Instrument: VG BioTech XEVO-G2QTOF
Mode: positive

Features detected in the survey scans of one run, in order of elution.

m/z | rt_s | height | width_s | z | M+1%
130.158 | 669 | 3.1e2 | 13 | - | -
184.984 | 669 | 2.5e2 | 15 | - | -
293.208 | 669 | 1.5e2 | 17 | - | -
112.084 | 669 | 1.4e2 | 8 | - | -
397.166 | 669 | 2.2e2 | 5 | - | -
399.196 | 669 | 1.6e2 | 3 | - | -
198.149 | 670 | 1.9e2 | 8 | - | -
251.185 | 670 | 1.8e2 | 15 | - | -
459.321 | 670 | 1.6e2 | 5 | - | -
103.956 | 670 | 1.4e2 | 7 | - | -
237.149 | 670 | 1.3e2 | 9 | - | -
351.200 | 670 | 1.1e2 | 7 | - | -
186.980 | 670 | 1.1e2 | 12 | - | -
142.098 | 671 | 2.8e2 | 16 | - | -
693.452 | 671 | 1.3e2 | 5 | - | -
279.234 | 671 | 2.2e2 | 3 | - | -
363.161 | 671 | 1.4e2 | 9 | - | -
268.079 | 671 | 1.3e2 | 10 | - | -
392.284 | 671 | 1.2e2 | 9 | - | -
187.123 | 672 | 1.9e2 | 5 | - | -
540.449 | 672 | 1.1e2 | 5 | - | -
281.248 | 674 | 3.1e2 | 8 | 1 | 22
501.107 | 674 | 2.9e2 | 4 | - | -
189.962 | 674 | 2.5e2 | 29 | - | -
283.258 | 674 | 2.0e2 | 6 | - | -
293.212 | 674 | 1.9e2 | 6 | - | -
200.128 | 674 | 3.2e2 | 11 | - | -
225.164 | 674 | 2.3e2 | 20 | - | -
270.275 | 674 | 2.0e2 | 6 | - | -
767.485 | 674 | 1.6e2 | 4 | - | -
281.296 | 674 | 1.2e2 | 15 | - | -
289.139 | 675 | 2.5e2 | 8 | - | -
191.959 | 675 | 2.3e2 | 9 | - | -
391.286 | 675 | 2.1e2 | 8 | - | -
600.406 | 675 | 1.2e2 | 4 | - | -
103.132 | 675 | 1.0e2 | 8 | - | -
114.090 | 675 | 1.2e2 | 8 | - | -
251.189 | 677 | 1.4e2 | 12 | - | -
231.095 | 677 | 1.3e2 | 9 | - | -
599.413 | 678 | 1.9e2 | 7 | - | -
102.091 | 678 | 1.3e2 | 9 | - | -
182.190 | 678 | 1.1e2 | 11 | - | -
565.130 | 678 | 2.6e2 | 7 | 1 | 46
233.075 | 678 | 2.0e2 | 11 | - | -
299.195 | 678 | 1.7e2 | 8 | - | -
236.963 | 679 | 1.9e2 | 6 | - | -
70.064 | 679 | 1.4e2 | 3 | - | -
153.136 | 680 | 3.5e2 | 7 | - | -
349.179 | 680 | 3.1e2 | 12 | - | -
184.132 | 680 | 2.5e2 | 10 | - | -
365.171 | 680 | 2.2e2 | 14 | - | -
567.154 | 680 | 1.7e2 | 4 | - | -
235.136 | 680 | 2.3e2 | 4 | - | -
423.318 | 680 | 2.3e2 | 3 | - | -
347.178 | 680 | 1.3e2 | 5 | - | -
170.097 | 680 | 1.2e2 | 4 | - | -
151.093 | 680 | 1.2e2 | 11 | - | -
335.196 | 681 | 3.5e2 | 11 | - | -
241.163 | 681 | 1.9e2 | 7 | - | -
225.173 | 681 | 1.9e2 | 8 | - | -
158.115 | 681 | 1.7e2 | 7 | - | -
369.206 | 681 | 1.2e2 | 8 | - | -
564.407 | 681 | 1.1e2 | 6 | - | -
225.168 | 682 | 2.6e2 | 6 | - | -
565.157 | 682 | 2.5e2 | 2 | - | -
102.076 | 682 | 2.2e2 | 2 | - | -
423.300 | 682 | 2.1e2 | 10 | - | -
413.176 | 682 | 1.7e2 | 6 | - | -
566.157 | 682 | 1.7e2 | 7 | - | -
353.205 | 682 | 1.6e2 | 4 | - | -
381.163 | 682 | 1.5e2 | 10 | - | -
153.140 | 682 | 3.2e2 | 5 | - | -
129.108 | 682 | 1.3e2 | 9 | - | -
106.904 | 682 | 1.3e2 | 6 | - | -
413.168 | 682 | 1.1e2 | 6 | - | -
381.168 | 683 | 2.9e2 | 5 | - | -
251.185 | 683 | 1.6e2 | 14 | - | -
158.118 | 683 | 1.4e2 | 24 | - | -
354.400 | 683 | 1.4e2 | 7 | - | -
399.203 | 683 | 1.1e2 | 15 | - | -
565.146 | 683 | 3.1e2 | 19 | - | -
379.141 | 683 | 1.6e2 | 6 | - | -
132.137 | 685 | 1.6e2 | 7 | - | -
199.179 | 685 | 1.3e2 | 6 | - | -
422.296 | 686 | 3.4e2 | 3 | - | -
399.177 | 686 | 1.7e2 | 5 | - | -
189.957 | 686 | 1.6e2 | 8 | - | -
337.213 | 687 | 1.7e2 | 10 | - | -
610.192 | 687 | 1.5e2 | 12 | - | -
338.336 | 687 | 3.2e2 | 8 | - | -
136.021 | 687 | 1.5e2 | 5 | - | -
198.153 | 687 | 1.4e2 | 5 | - | -
148.931 | 687 | 1.1e2 | 4 | - | -
202.177 | 689 | 3.4e2 | 9 | - | -
349.175 | 689 | 2.9e2 | 6 | 1 | 29
525.227 | 689 | 2.6e2 | 6 | - | -
365.158 | 689 | 1.8e2 | 12 | - | -
526.311 | 689 | 1.2e2 | 6 | - | -
231.105 | 689 | 1.2e2 | 10 | - | -
222.848 | 689 | 1.2e2 | 11 | - | -
